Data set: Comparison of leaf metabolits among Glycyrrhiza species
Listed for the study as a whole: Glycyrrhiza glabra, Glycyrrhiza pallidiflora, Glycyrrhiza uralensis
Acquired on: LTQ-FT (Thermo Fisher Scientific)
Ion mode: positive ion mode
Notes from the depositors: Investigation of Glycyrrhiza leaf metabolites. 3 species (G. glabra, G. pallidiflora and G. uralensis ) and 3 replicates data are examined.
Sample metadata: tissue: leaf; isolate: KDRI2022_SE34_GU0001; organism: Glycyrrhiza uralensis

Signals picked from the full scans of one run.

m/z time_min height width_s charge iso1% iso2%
644.313 34.09 2.9e5 10 1 30 5
627.286 34.09 2.0e5 10 1 19 -
649.269 34.12 2.9e5 10 1 36 -
235.181 34.14 1.2e5 41 - - -
366.176 34.16 1.3e5 9 - - -
371.132 34.19 1.7e5 10 1 13 -
533.129 34.21 9.3e5 9 1 17 3
555.111 34.21 1.6e5 9 1 22 -
533.122 34.21 1.4e5 9 - - -
533.110 34.21 1.2e5 9 1 21 -
563.140 34.31 1.5e5 8 1 17 -
235.180 34.31 1.2e5 28 - - -
889.205 34.34 2.2e5 10 1 44 13
235.181 34.40 1.1e5 7 1 15 -
972.409 34.43 1.2e5 8 1 51 16
977.364 34.43 9.8e4 8 1 54 -
771.199 34.56 9.6e5 10 1 34 10
771.159 34.56 2.6e5 8 1 30 6
771.185 34.56 2.1e5 8 1 24 -
551.103 34.56 1.3e5 10 1 11 -
793.181 34.56 1.2e5 10 1 48 -
235.181 34.70 1.3e5 38 1 18 -
1267.633 34.70 1.0e5 7 1 57 25
1058.409 34.82 1.1e5 9 1 51 -
557.091 34.92 5.5e5 11 1 20 4
632.228 34.92 9.8e4 7 1 40 -
535.109 34.94 4.9e6 11 1 21 3
535.089 34.94 8.6e5 10 1 20 2
1069.211 34.94 3.0e5 8 1 46 16
1091.193 34.94 2.8e5 10 1 54 19
267.549 34.94 2.3e5 7 - - -
267.554 34.94 1.9e5 10 - - -
267.553 34.94 1.0e5 11 2 21 -
1086.238 34.97 1.9e5 10 1 48 17
974.352 35.03 2.2e5 8 1 47 18
979.307 35.03 1.3e5 8 - - -
873.211 35.03 1.1e5 8 1 43 -
440.249 35.06 1.9e6 9 1 23 2
440.236 35.06 4.2e5 9 1 22 -
862.448 35.06 4.0e5 9 1 35 -
431.219 35.06 1.2e5 7 2 44 -
862.466 35.09 1.7e6 7 1 39 9
867.422 35.09 1.1e6 7 1 45 12
445.205 35.09 6.5e5 10 1 22 -
862.416 35.09 4.7e5 9 1 41 8
845.439 35.09 3.1e5 7 1 50 -
867.371 35.09 2.9e5 7 1 44 10
867.404 35.09 2.7e5 9 1 44 -
423.223 35.09 2.2e5 7 1 13 -
440.256 35.09 1.7e5 9 1 13 23
445.191 35.09 1.2e5 10 1 23 -
431.233 35.09 1.1e5 7 2 27 -
565.119 35.20 4.8e5 9 1 26 -
587.101 35.20 1.2e5 9 1 21 -
457.207 35.23 1.0e5 13 - - -
535.109 35.36 6.9e5 9 1 19 2
519.114 35.36 2.0e5 9 1 25 -
423.223 35.36 1.4e5 8 1 14 -
440.249 35.38 7.2e5 9 1 20 -
445.205 35.38 2.9e5 9 1 29 -
862.466 35.38 2.8e5 6 1 38 -
867.422 35.38 1.8e5 6 1 44 -
440.236 35.38 1.5e5 9 1 21 -
556.260 35.38 1.1e5 9 1 24 -
742.293 35.41 1.6e5 8 1 36 -
563.213 35.41 1.1e5 8 1 22 -
376.038 35.43 2.7e5 32 1 17 82
482.260 35.49 1.2e6 9 - - -
487.216 35.49 1.0e6 9 1 18 -
465.234 35.49 6.4e5 9 - - -
376.040 35.49 2.5e5 7 1 19 90
482.244 35.49 1.6e5 9 1 20 -
447.223 35.52 1.8e5 7 - - -
487.199 35.52 1.3e5 9 1 20 -
482.254 35.52 1.1e5 9 1 20 -
527.247 35.55 5.7e5 7 1 24 -
522.291 35.55 4.8e5 7 1 24 -
527.117 35.55 9.8e4 9 - - -
549.124 35.58 4.8e5 8 1 34 -
235.181 35.61 1.4e5 40 - - -
535.145 35.61 1.3e5 10 - - -
441.173 35.68 1.4e5 14 1 20 -
436.218 35.71 1.3e5 11 1 25 -
533.129 35.73 1.3e5 8 1 14 -
828.294 35.79 1.9e5 10 1 41 9
742.293 35.79 1.9e5 8 1 33 -
811.267 35.79 1.6e5 8 1 38 9
563.213 35.79 1.6e5 6 1 23 -
747.248 35.79 1.0e5 6 - - -
431.134 35.82 3.0e5 8 1 29 -
810.356 35.82 1.2e5 8 1 48 -
487.215 35.82 1.1e5 8 - - -
1119.560 35.86 1.6e5 7 1 66 26
632.228 35.89 9.9e4 7 1 34 -
549.124 35.91 1.3e5 9 1 40 -
235.181 35.91 1.0e5 6 - - -
565.119 35.96 1.2e5 9 1 28 -
724.355 35.96 1.1e5 7 1 45 -
634.243 35.96 1.1e5 7 1 47 -
491.119 35.96 1.0e5 10 1 28 -
